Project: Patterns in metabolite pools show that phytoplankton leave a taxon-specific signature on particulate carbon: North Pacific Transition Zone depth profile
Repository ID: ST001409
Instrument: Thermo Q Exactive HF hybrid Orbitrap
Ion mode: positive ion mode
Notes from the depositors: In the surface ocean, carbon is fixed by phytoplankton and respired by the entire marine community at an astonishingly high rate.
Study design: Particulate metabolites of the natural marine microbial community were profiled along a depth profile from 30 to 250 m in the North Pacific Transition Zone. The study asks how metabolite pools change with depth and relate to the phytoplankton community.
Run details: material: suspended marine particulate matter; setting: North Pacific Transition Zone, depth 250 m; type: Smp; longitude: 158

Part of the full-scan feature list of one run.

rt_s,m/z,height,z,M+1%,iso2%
231,161.071,3.0e4,-,-,-
231,218.139,2.9e4,-,-,-
231,121.076,2.7e4,-,-,-
231,130.061,2.6e4,-,-,-
231,263.176,2.6e4,-,-,-
232,251.991,1.2e5,-,-,-
232,126.075,7.4e4,-,-,-
232,277.199,6.3e4,-,-,-
232,97.065,4.3e4,-,-,-
232,199.181,4.1e4,-,-,-
232,274.274,3.2e4,-,-,-
232,484.058,3.0e4,-,-,-
232,177.102,2.9e4,-,-,-
232,160.087,2.9e4,-,-,-
232,215.103,2.8e4,-,-,-
232,272.150,2.6e4,-,-,-
232,164.101,9.5e4,-,-,-
232,122.043,3.8e4,-,-,-
232,311.020,3.7e4,-,-,-
232,187.004,3.7e4,-,-,-
232,166.975,3.2e4,-,-,-
232,155.107,3.0e4,-,-,-
232,406.223,3.0e4,-,-,-
232,220.133,3.0e4,-,-,-
232,241.004,2.9e4,-,-,-
232,156.113,2.9e4,-,-,-
232,194.104,2.8e4,-,-,-
232,220.119,2.5e4,-,-,-
233,105.954,4.5e4,-,-,-
233,392.215,3.3e4,-,-,-
233,165.139,3.3e4,-,-,-
233,278.248,3.1e4,-,-,-
233,230.103,3.1e4,-,-,-
233,279.019,3.1e4,-,-,-
233,140.071,2.9e4,-,-,-
233,106.066,2.9e4,-,-,-
233,153.091,2.5e4,-,-,-
234,218.129,4.9e4,-,-,-
234,194.887,3.1e4,-,-,-
234,168.088,3.0e4,-,-,-
235,442.869,5.1e4,-,-,-
235,322.848,4.5e4,-,-,-
235,456.155,4.3e4,-,-,-
235,117.103,4.2e4,-,-,-
235,312.910,4.0e4,-,-,-
235,115.095,4.0e4,-,-,-
235,135.092,3.9e4,-,-,-
235,211.300,3.3e4,-,-,-
235,212.895,2.8e4,-,-,-
236,234.918,5.5e4,-,-,-
236,324.846,5.5e4,-,-,-
236,236.916,5.0e4,-,-,-
236,444.868,4.5e4,-,-,-
237,213.094,1.3e5,-,-,-
237,340.165,3.6e4,-,-,-
238,167.007,4.3e4,-,-,-
238,166.109,3.2e4,-,-,-
238,456.885,2.8e4,-,-,-
238,172.097,2.6e4,-,-,-
239,166.080,4.1e4,-,-,-
239,467.148,4.0e4,-,-,-
239,209.103,4.0e4,-,-,-
239,169.109,2.7e4,-,-,-
240,226.180,3.8e4,-,-,-
240,281.888,3.6e4,-,-,-
240,201.113,3.5e4,-,-,-
240,148.039,3.3e4,-,-,-
240,421.233,3.2e4,-,-,-
240,161.082,2.7e4,-,-,-
240,98.097,2.7e4,-,-,-
242,353.353,3.4e4,-,-,-
242,210.076,2.7e4,-,-,-
243,183.113,3.4e4,-,-,-
243,366.210,3.4e4,-,-,-
243,107.086,3.2e4,-,-,-
243,143.154,3.1e4,-,-,-
244,188.128,4.8e4,-,-,-
244,133.076,4.1e4,-,-,-
244,156.138,2.6e4,-,-,-
244,314.179,2.5e4,-,-,-
245,323.175,3.3e4,-,-,-
245,178.986,3.2e4,-,-,-
245,89.035,3.0e4,-,-,-
245,184.108,2.9e4,-,-,-
245,186.222,2.8e4,-,-,-
245,85.051,2.6e4,-,-,-
245,147.092,2.6e4,-,-,-
246,149.108,2.8e4,-,-,-
246,105.034,2.7e4,-,-,-
246,388.197,2.6e4,-,-,-
249,124.039,8.0e4,-,-,-
249,240.171,3.3e4,-,-,-
249,156.113,3.0e4,-,-,-
249,578.274,2.8e4,-,-,-
249,130.065,2.5e4,-,-,-
250,145.076,5.2e4,-,-,-
250,174.103,3.9e4,-,-,-
250,158.097,3.6e4,-,-,-
250,164.070,3.1e4,-,-,-
250,64.065,2.9e4,-,-,-
